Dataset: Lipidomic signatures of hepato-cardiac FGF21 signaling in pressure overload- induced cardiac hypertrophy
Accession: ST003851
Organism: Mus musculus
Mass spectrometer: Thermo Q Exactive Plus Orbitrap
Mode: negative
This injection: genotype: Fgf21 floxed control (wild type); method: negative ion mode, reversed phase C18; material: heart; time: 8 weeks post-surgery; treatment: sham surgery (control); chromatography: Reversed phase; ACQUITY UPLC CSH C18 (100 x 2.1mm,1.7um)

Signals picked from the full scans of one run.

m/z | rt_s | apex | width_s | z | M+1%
300.992 | 591 | 6.2e4 | 34 | - | -
206.972 | 592 | 7.2e4 | 24 | - | -
184.863 | 592 | 6.9e4 | 31 | - | -
319.002 | 592 | 6.3e4 | 102 | - | -
240.911 | 593 | 9.0e4 | 30 | - | -
259.901 | 594 | 7.6e4 | 43 | - | -
182.918 | 594 | 6.8e4 | 23 | - | -
894.625 | 595 | 3.1e5 | 12 | 1 | 55
358.848 | 595 | 5.9e4 | 20 | - | -
164.996 | 596 | 6.0e4 | 46 | - | -
674.514 | 596 | 1.9e5 | 10 | 1 | 54
216.853 | 597 | 2.0e5 | 38 | - | -
376.836 | 597 | 9.6e4 | 20 | - | -
349.817 | 597 | 9.0e4 | 17 | - | -
226.909 | 597 | 8.0e4 | 23 | - | -
180.972 | 597 | 6.6e4 | 40 | - | -
173.881 | 597 | 6.0e4 | 15 | - | -
183.916 | 598 | 1.9e5 | 37 | - | -
227.907 | 598 | 1.5e5 | 36 | - | -
202.856 | 598 | 1.4e5 | 36 | - | -
359.846 | 598 | 9.6e4 | 37 | - | -
247.892 | 598 | 9.3e4 | 17 | - | -
197.856 | 598 | 6.8e4 | 37 | - | -
333.857 | 599 | 3.9e5 | 41 | - | -
217.878 | 599 | 2.7e5 | 22 | - | -
752.561 | 599 | 2.3e5 | 11 | 1 | 51
171.884 | 599 | 1.7e5 | 30 | - | -
907.628 | 599 | 1.4e5 | 14 | - | -
236.842 | 599 | 6.5e4 | 20 | - | -
844.593 | 599 | 6.1e4 | 6 | - | -
218.877 | 601 | 1.3e5 | 111 | - | -
906.625 | 601 | 2.2e5 | 15 | - | -
341.885 | 601 | 9.2e4 | 23 | - | -
780.556 | 602 | 3.3e5 | 11 | 1 | 47
332.856 | 602 | 2.1e5 | 39 | - | -
245.004 | 602 | 6.4e4 | 20 | - | -
762.546 | 602 | 6.2e4 | 13 | - | -
334.856 | 603 | 3.6e5 | 43 | - | -
258.901 | 603 | 2.9e5 | 39 | - | -
178.858 | 603 | 1.4e5 | 10 | - | -
212.910 | 603 | 1.2e5 | 39 | - | -
804.577 | 603 | 1.2e5 | 18 | - | -
304.866 | 603 | 1.1e5 | 39 | - | -
219.875 | 603 | 9.5e4 | 18 | - | -
925.492 | 603 | 6.8e4 | 12 | 1 | 80
876.487 | 603 | 5.8e4 | 14 | - | -
247.824 | 604 | 1.1e5 | 41 | - | -
201.879 | 604 | 1.1e5 | 44 | - | -
815.602 | 604 | 9.2e4 | 18 | - | -
622.542 | 605 | 1.2e5 | 9 | 1 | 41
248.826 | 606 | 3.9e5 | 41 | - | -
198.864 | 606 | 2.3e5 | 39 | - | -
814.598 | 606 | 2.1e5 | 16 | - | -
241.825 | 606 | 8.4e4 | 43 | - | -
242.816 | 606 | 6.1e4 | 32 | - | -
941.485 | 607 | 2.5e5 | 10 | - | -
840.612 | 607 | 1.6e5 | 14 | 1 | 54
176.858 | 607 | 8.0e4 | 15 | - | -
212.997 | 607 | 7.1e4 | 36 | - | -
301.866 | 607 | 8.1e4 | 39 | - | -
183.855 | 607 | 6.1e4 | 39 | - | -
252.990 | 607 | 6.0e4 | 14 | - | -
335.857 | 608 | 2.6e5 | 40 | - | -
178.858 | 609 | 1.7e5 | 5 | - | -
419.033 | 609 | 6.5e4 | 80 | - | -
533.043 | 609 | 6.2e4 | 126 | - | -
892.482 | 609 | 1.6e5 | 10 | 1 | 71
302.865 | 609 | 8.9e4 | 41 | - | -
298.867 | 609 | 8.9e4 | 31 | - | -
205.877 | 610 | 1.2e5 | 43 | - | -
940.487 | 610 | 1.0e5 | 10 | - | -
315.008 | 610 | 6.4e4 | 109 | - | -
177.888 | 610 | 6.0e4 | 200 | - | -
204.878 | 611 | 1.1e5 | 26 | - | -
230.988 | 611 | 6.5e4 | 35 | - | -
330.858 | 611 | 3.0e5 | 41 | - | -
942.487 | 611 | 1.5e5 | 12 | 1 | 41
860.544 | 611 | 9.1e4 | 11 | 1 | 67
543.047 | 611 | 6.9e4 | 127 | - | -
845.612 | 612 | 3.8e5 | 12 | 1 | 33
178.858 | 612 | 1.7e5 | 5 | - | -
245.004 | 612 | 5.9e4 | 7 | - | -
481.013 | 612 | 5.8e4 | 27 | - | -
730.540 | 613 | 1.1e5 | 17 | 1 | 55
243.953 | 613 | 8.4e4 | 40 | - | -
338.858 | 615 | 2.4e5 | 39 | - | -
746.551 | 615 | 1.7e5 | 10 | 1 | 48
207.878 | 615 | 1.7e5 | 47 | - | -
818.572 | 615 | 1.6e5 | 23 | 1 | 69
866.629 | 615 | 1.1e5 | 14 | 1 | 61
369.036 | 615 | 6.2e4 | 160 | - | -
736.572 | 616 | 7.6e4 | 8 | 1 | 69
215.845 | 617 | 6.8e4 | 40 | - | -
176.858 | 618 | 7.4e4 | 18 | - | -
203.877 | 618 | 7.2e4 | 39 | - | -
403.022 | 618 | 7.1e4 | 52 | - | -
337.856 | 618 | 6.9e4 | 37 | - | -
300.992 | 619 | 6.2e4 | 10 | - | -
232.930 | 619 | 6.1e4 | 60 | - | -
900.477 | 620 | 1.4e5 | 10 | 1 | 44
818.533 | 620 | 7.6e4 | 10 | 1 | 63
675.047 | 620 | 6.7e4 | 103 | - | -
884.631 | 621 | 2.4e5 | 11 | 1 | 23
898.476 | 621 | 9.4e4 | 11 | - | -
212.997 | 621 | 7.5e4 | 22 | - | -
301.012 | 622 | 6.2e4 | 51 | - | -
932.640 | 623 | 8.8e4 | 11 | 1 | 91
899.475 | 623 | 2.5e5 | 12 | - | -
839.620 | 623 | 2.2e5 | 25 | - | -
725.643 | 623 | 1.8e5 | 15 | 1 | 46
850.471 | 623 | 1.8e5 | 14 | 1 | 62
473.283 | 623 | 1.6e5 | 20 | 1 | 44
1044.857 | 623 | 6.0e4 | 16 | - | -
848.618 | 624 | 5.8e4 | 7 | - | -
161.888 | 625 | 9.2e4 | 70 | - | -
729.616 | 625 | 1.8e5 | 18 | 1 | 49
763.605 | 625 | 1.8e5 | 16 | - | -
1141.844 | 625 | 1.3e5 | 17 | - | -
305.023 | 625 | 6.4e4 | 76 | - | -
861.594 | 626 | 1.8e5 | 22 | - | -
164.888 | 626 | 1.4e5 | 185 | - | -
744.615 | 626 | 1.3e5 | 12 | - | -
793.600 | 626 | 1.3e5 | 10 | 1 | 65
775.514 | 626 | 1.0e5 | 10 | - | -
150.888 | 626 | 8.7e4 | 77 | - | -
483.009 | 626 | 7.6e4 | 52 | - | -
583.040 | 626 | 6.2e4 | 88 | - | -
1027.867 | 626 | 5.8e4 | 19 | 1 | 102
918.610 | 627 | 1.4e5 | 13 | 1 | 36
892.481 | 627 | 8.8e4 | 7 | - | -
762.601 | 627 | 3.3e5 | 20 | - | -
876.487 | 627 | 1.7e5 | 10 | 1 | 63
162.887 | 627 | 9.6e4 | 85 | - | -
952.559 | 628 | 2.1e5 | 14 | 1 | 58
744.601 | 628 | 1.2e5 | 9 | - | -
831.652 | 628 | 9.3e4 | 13 | - | -
756.556 | 628 | 6.0e4 | 14 | - | -
196.878 | 628 | 5.8e4 | 91 | - | -
925.490 | 629 | 1.8e5 | 11 | 1 | 56
166.890 | 629 | 6.5e4 | 39 | - | -
743.611 | 630 | 2.7e5 | 12 | - | -
917.607 | 630 | 2.5e5 | 12 | - | -
742.633 | 630 | 1.1e5 | 16 | - | -
871.617 | 630 | 1.1e5 | 14 | 1 | 56
857.573 | 630 | 6.2e4 | 38 | - | -
843.593 | 630 | 2.9e5 | 51 | 1 | 45
820.619 | 630 | 2.7e5 | 13 | 1 | 56
1142.848 | 630 | 9.8e4 | 21 | - | -
743.597 | 631 | 1.9e5 | 12 | - | -
951.560 | 631 | 1.3e5 | 14 | - | -
802.578 | 631 | 6.8e4 | 12 | - | -
840.623 | 632 | 1.1e5 | 50 | - | -
862.596 | 633 | 5.8e4 | 25 | - | -
816.613 | 634 | 2.2e5 | 16 | 1 | 52
788.561 | 634 | 1.9e5 | 12 | 1 | 57
175.888 | 635 | 9.5e4 | 218 | - | -
321.018 | 635 | 7.2e4 | 57 | - | -
230.988 | 636 | 6.4e4 | 3 | - | -
227.907 | 638 | 1.2e5 | 15 | - | -
809.602 | 638 | 1.1e5 | 12 | - | -
955.523 | 638 | 6.8e4 | 13 | 1 | 78
161.893 | 639 | 3.7e5 | 109 | - | -
702.546 | 639 | 9.3e4 | 17 | 1 | 42
243.824 | 639 | 3.5e5 | 16 | 1 | 9
201.858 | 639 | 2.2e5 | 19 | - | -
338.858 | 639 | 1.2e5 | 14 | - | -
217.878 | 639 | 1.2e5 | 11 | - | -
226.909 | 639 | 1.1e5 | 20 | - | -
240.911 | 639 | 7.1e4 | 15 | - | -
920.571 | 639 | 6.2e4 | 11 | 1 | 70
240.825 | 640 | 2.9e5 | 15 | - | -
336.856 | 640 | 2.7e5 | 15 | - | -
248.826 | 640 | 2.0e5 | 15 | - | -
207.878 | 640 | 7.7e4 | 13 | - | -
247.892 | 640 | 7.1e4 | 11 | - | -
794.572 | 640 | 7.0e4 | 11 | 1 | 52
247.824 | 640 | 6.4e4 | 13 | - | -
301.012 | 641 | 6.6e4 | 44 | - | -
202.856 | 641 | 6.0e4 | 15 | - | -
423.008 | 641 | 5.9e4 | 66 | - | -
244.823 | 642 | 3.5e5 | 15 | - | -
199.850 | 642 | 3.5e5 | 14 | - | -
242.823 | 642 | 2.2e5 | 14 | - | -
198.903 | 642 | 2.0e5 | 10 | - | -
334.856 | 642 | 1.8e5 | 15 | - | -
258.901 | 642 | 1.7e5 | 15 | - | -
330.858 | 642 | 1.3e5 | 15 | - | -
198.864 | 642 | 1.2e5 | 14 | - | -
216.853 | 642 | 1.0e5 | 17 | - | -
332.856 | 642 | 8.9e4 | 18 | - | -
823.583 | 642 | 8.6e4 | 17 | - | -
200.850 | 642 | 8.5e4 | 12 | - | -
228.905 | 642 | 6.6e4 | 31 | - | -
909.645 | 642 | 6.0e4 | 10 | - | -
333.857 | 643 | 1.5e5 | 15 | - | -
171.884 | 643 | 7.4e4 | 10 | - | -
818.572 | 643 | 2.6e5 | 12 | 1 | 62
335.857 | 643 | 9.8e4 | 14 | - | -
183.916 | 644 | 1.5e5 | 17 | - | -
245.004 | 644 | 6.9e4 | 25 | - | -
230.988 | 644 | 6.0e4 | 5 | - | -
279.006 | 645 | 6.4e4 | 21 | - | -
212.997 | 647 | 6.6e4 | 18 | - | -
455.014 | 647 | 6.3e4 | 19 | - | -
230.987 | 648 | 7.4e4 | 9 | - | -
485.025 | 648 | 6.0e4 | 20 | - | -
289.012 | 649 | 6.1e4 | 147 | - | -
342.856 | 649 | 1.2e5 | 45 | - | -
202.993 | 649 | 8.3e4 | 14 | - | -
875.473 | 650 | 1.1e5 | 12 | 1 | 79
230.988 | 650 | 6.8e4 | 25 | - | -
251.140 | 650 | 6.0e4 | 50 | - | -
894.625 | 651 | 8.5e4 | 13 | 1 | 68
389.006 | 651 | 6.3e4 | 34 | - | -
858.670 | 652 | 7.1e4 | 12 | - | -
826.471 | 652 | 6.8e4 | 12 | 1 | 64
212.997 | 653 | 7.0e4 | 10 | - | -
235.931 | 654 | 6.4e4 | 194 | - | -
194.988 | 654 | 6.1e4 | 149 | - | -
756.556 | 655 | 2.3e5 | 13 | 1 | 51
900.596 | 655 | 1.0e5 | 22 | - | -
850.601 | 655 | 9.8e4 | 23 | - | -
565.049 | 655 | 6.6e4 | 52 | - | -
331.003 | 655 | 5.8e4 | 15 | - | -
831.652 | 656 | 3.9e5 | 15 | - | -
209.003 | 656 | 6.2e4 | 76 | - | -
947.589 | 657 | 1.2e5 | 25 | - | -
981.538 | 657 | 2.0e5 | 22 | 1 | 60
779.580 | 658 | 3.0e5 | 11 | 1 | 27
403.021 | 658 | 6.4e4 | 37 | - | -
205.009 | 658 | 6.1e4 | 60 | - | -
901.599 | 658 | 5.9e4 | 20 | - | -
849.599 | 659 | 1.9e5 | 23 | - | -
946.586 | 659 | 1.7e5 | 22 | - | -
772.588 | 659 | 1.5e5 | 21 | 1 | 57
980.540 | 659 | 1.2e5 | 22 | - | -
219.004 | 659 | 6.6e4 | 109 | - | -
163.888 | 659 | 6.2e4 | 45 | - | -
397.031 | 659 | 5.9e4 | 77 | - | -
341.858 | 659 | 8.8e4 | 35 | - | -
176.071 | 659 | 6.4e4 | 37 | - | -
391.002 | 659 | 6.2e4 | 76 | - | -
846.635 | 660 | 5.9e4 | 15 | - | -
519.027 | 660 | 5.8e4 | 153 | - | -
746.615 | 661 | 1.1e5 | 14 | - | -
511.040 | 661 | 6.3e4 | 84 | - | -
235.145 | 662 | 7.4e4 | 110 | - | -
822.580 | 665 | 1.1e5 | 28 | - | -
212.997 | 666 | 6.5e4 | 6 | - | -
627.532 | 668 | 2.8e5 | 9 | 1 | 44
768.556 | 668 | 7.9e4 | 12 | 1 | 46
212.997 | 668 | 7.5e4 | 10 | - | -
724.520 | 669 | 1.3e5 | 10 | 1 | 60
1233.736 | 670 | 9.4e4 | 26 | 1 | 76
176.858 | 671 | 7.6e4 | 27 | - | -
359.846 | 672 | 9.7e4 | 55 | - | -
293.180 | 672 | 6.3e4 | 80 | - | -
572.433 | 672 | 6.8e4 | 9 | - | -
330.858 | 674 | 2.0e5 | 12 | - | -
882.624 | 676 | 3.3e5 | 15 | - | -
884.631 | 676 | 6.1e4 | 18 | - | -
212.910 | 678 | 1.4e5 | 127 | - | -
883.628 | 679 | 1.9e5 | 16 | - | -
455.014 | 680 | 6.0e4 | 104 | - | -
746.615 | 681 | 6.7e4 | 18 | - | -
908.641 | 682 | 1.4e5 | 20 | - | -
730.568 | 684 | 5.8e4 | 11 | - | -
649.455 | 684 | 3.8e5 | 9 | 1 | 42
802.577 | 684 | 1.8e5 | 12 | 1 | 65
178.858 | 684 | 1.3e5 | 9 | - | -
909.644 | 687 | 7.7e4 | 19 | - | -
183.855 | 687 | 6.3e4 | 71 | - | -
611.034 | 687 | 5.8e4 | 18 | - | -
226.909 | 688 | 1.1e5 | 103 | - | -
376.836 | 688 | 1.1e5 | 109 | - | -
215.845 | 688 | 6.7e4 | 34 | - | -
228.905 | 688 | 6.7e4 | 106 | - | -
178.858 | 690 | 1.3e5 | 6 | - | -
178.887 | 691 | 1.4e5 | 209 | - | -
321.018 | 691 | 7.6e4 | 39 | - | -
245.004 | 691 | 6.8e4 | 43 | - | -
289.012 | 691 | 6.2e4 | 67 | - | -
184.889 | 693 | 4.0e5 | 130 | - | -
230.988 | 693 | 7.0e4 | 12 | - | -
746.615 | 693 | 6.0e4 | 30 | - | -
790.577 | 693 | 5.8e4 | 13 | - | -
172.889 | 694 | 8.7e4 | 114 | - | -
240.911 | 695 | 9.9e4 | 116 | - | -
176.858 | 695 | 8.0e4 | 23 | - | -
349.817 | 696 | 1.1e5 | 90 | - | -
800.627 | 697 | 1.7e5 | 11 | 1 | 62
230.988 | 697 | 6.1e4 | 7 | - | -
753.564 | 697 | 1.5e5 | 14 | 1 | 29
750.534 | 699 | 1.4e5 | 10 | 1 | 56
653.548 | 700 | 3.0e5 | 9 | 1 | 37
806.572 | 700 | 2.1e5 | 12 | 1 | 50
752.561 | 701 | 3.0e5 | 13 | - | -
805.646 | 701 | 1.9e5 | 13 | 1 | 58
884.640 | 701 | 1.2e5 | 15 | - | -
163.886 | 701 | 1.9e5 | 210 | - | -
885.644 | 703 | 6.6e4 | 21 | - | -
183.916 | 704 | 2.3e5 | 116 | - | -
178.858 | 704 | 1.4e5 | 12 | - | -
185.002 | 704 | 6.1e4 | 37 | - | -
812.582 | 704 | 5.8e4 | 12 | - | -
893.486 | 704 | 9.7e4 | 14 | 1 | 53
844.481 | 705 | 6.7e4 | 15 | 1 | 62
222.878 | 707 | 3.5e5 | 214 | - | -
218.877 | 707 | 1.4e5 | 22 | - | -
178.858 | 707 | 1.2e5 | 3 | - | -
747.565 | 707 | 8.7e4 | 12 | - | -
337.856 | 707 | 7.0e4 | 47 | - | -
158.892 | 707 | 3.6e5 | 214 | - | -
158.885 | 708 | 3.0e5 | 214 | - | -
545.026 | 708 | 6.1e4 | 22 | - | -
335.857 | 709 | 2.6e5 | 113 | - | -
224.880 | 710 | 1.6e5 | 211 | - | -
178.858 | 711 | 1.4e5 | 4 | - | -
698.550 | 711 | 8.7e4 | 17 | 1 | 36
180.972 | 712 | 8.8e4 | 103 | - | -
218.877 | 712 | 1.1e5 | 7 | - | -
764.561 | 714 | 1.4e5 | 12 | 1 | 56
216.853 | 714 | 2.2e5 | 114 | - | -
178.858 | 715 | 1.5e5 | 6 | - | -
176.858 | 716 | 7.9e4 | 8 | - | -
851.565 | 716 | 6.6e4 | 5 | - | -
230.988 | 716 | 6.0e4 | 6 | - | -
219.878 | 717 | 2.3e5 | 215 | - | -
157.884 | 718 | 1.9e5 | 210 | - | -
161.893 | 718 | 3.9e5 | 65 | - | -
159.884 | 719 | 3.2e5 | 213 | - | -
843.661 | 720 | 3.8e5 | 16 | 1 | 56
218.877 | 720 | 1.4e5 | 12 | - | -
820.587 | 721 | 1.1e5 | 17 | - | -
180.889 | 723 | 6.4e4 | 130 | - | -
227.907 | 723 | 1.8e5 | 116 | - | -
182.918 | 723 | 8.8e4 | 87 | - | -
790.577 | 723 | 6.8e4 | 10 | - | -
245.004 | 723 | 6.5e4 | 4 | - | -
834.636 | 724 | 7.0e4 | 16 | 1 | 59
636.558 | 726 | 1.3e5 | 9 | 1 | 39
820.655 | 726 | 1.1e5 | 12 | - | -
966.575 | 727 | 7.6e4 | 16 | 1 | 55
803.581 | 727 | 5.9e4 | 14 | - | -
875.687 | 728 | 2.9e5 | 15 | 1 | 55
857.677 | 728 | 8.3e4 | 13 | 1 | 62
551.034 | 730 | 5.9e4 | 21 | - | -
850.675 | 731 | 7.3e4 | 14 | - | -
220.877 | 733 | 2.4e5 | 210 | - | -
849.671 | 733 | 1.4e5 | 15 | - | -
218.877 | 733 | 1.3e5 | 10 | - | -
178.858 | 733 | 1.3e5 | 4 | - | -
820.608 | 736 | 1.2e5 | 17 | - | -
176.858 | 736 | 6.1e4 | 6 | - | -
245.004 | 738 | 6.3e4 | 27 | - | -
178.858 | 739 | 1.3e5 | 6 | - | -
197.856 | 739 | 8.8e4 | 58 | - | -
203.877 | 739 | 8.4e4 | 56 | - | -
178.977 | 740 | 7.8e4 | 48 | - | -
176.858 | 740 | 6.5e4 | 3 | - | -
186.887 | 741 | 2.7e5 | 215 | - | -
200.850 | 741 | 1.6e5 | 118 | - | -
821.612 | 741 | 5.8e4 | 19 | - | -
259.901 | 742 | 8.1e4 | 114 | - | -
161.893 | 742 | 3.8e5 | 72 | - | -
184.863 | 742 | 1.1e5 | 21 | - | -
178.858 | 743 | 1.2e5 | 3 | - | -
1185.737 | 744 | 2.3e5 | 23 | 1 | 77
825.605 | 744 | 9.4e4 | 8 | 1 | 62
189.888 | 745 | 3.0e5 | 212 | - | -
210.848 | 745 | 9.3e4 | 74 | - | -
176.858 | 745 | 6.0e4 | 4 | - | -
160.885 | 746 | 1.9e5 | 213 | - | -
218.877 | 746 | 1.3e5 | 4 | - | -
152.910 | 746 | 5.8e4 | 27 | - | -
178.858 | 746 | 1.5e5 | 4 | - | -
740.561 | 746 | 6.9e4 | 10 | - | -
197.851 | 747 | 9.3e4 | 50 | - | -
244.829 | 748 | 7.9e4 | 36 | - | -
247.824 | 749 | 1.3e5 | 119 | - | -
796.588 | 749 | 6.2e4 | 17 | - | -
816.614 | 750 | 8.6e4 | 23 | - | -
218.877 | 751 | 1.2e5 | 5 | - | -
176.858 | 752 | 6.8e4 | 9 | - | -
293.180 | 752 | 6.4e4 | 18 | - | -
274.896 | 752 | 8.7e4 | 106 | - | -
334.856 | 753 | 3.9e5 | 116 | - | -
212.997 | 753 | 7.2e4 | 85 | - | -
242.829 | 753 | 6.0e4 | 53 | - | -
303.866 | 753 | 5.9e4 | 67 | - | -
242.816 | 754 | 5.9e4 | 44 | - | -
302.865 | 754 | 8.9e4 | 94 | - | -
859.589 | 755 | 3.4e5 | 16 | - | -
843.593 | 755 | 1.6e5 | 15 | - | -
609.558 | 755 | 1.4e5 | 29 | - | -
903.505 | 755 | 7.9e4 | 14 | - | -
230.988 | 755 | 6.8e4 | 15 | - | -
581.527 | 755 | 5.8e4 | 23 | - | -
951.506 | 756 | 1.8e5 | 13 | - | -
870.564 | 756 | 9.1e4 | 12 | - | -
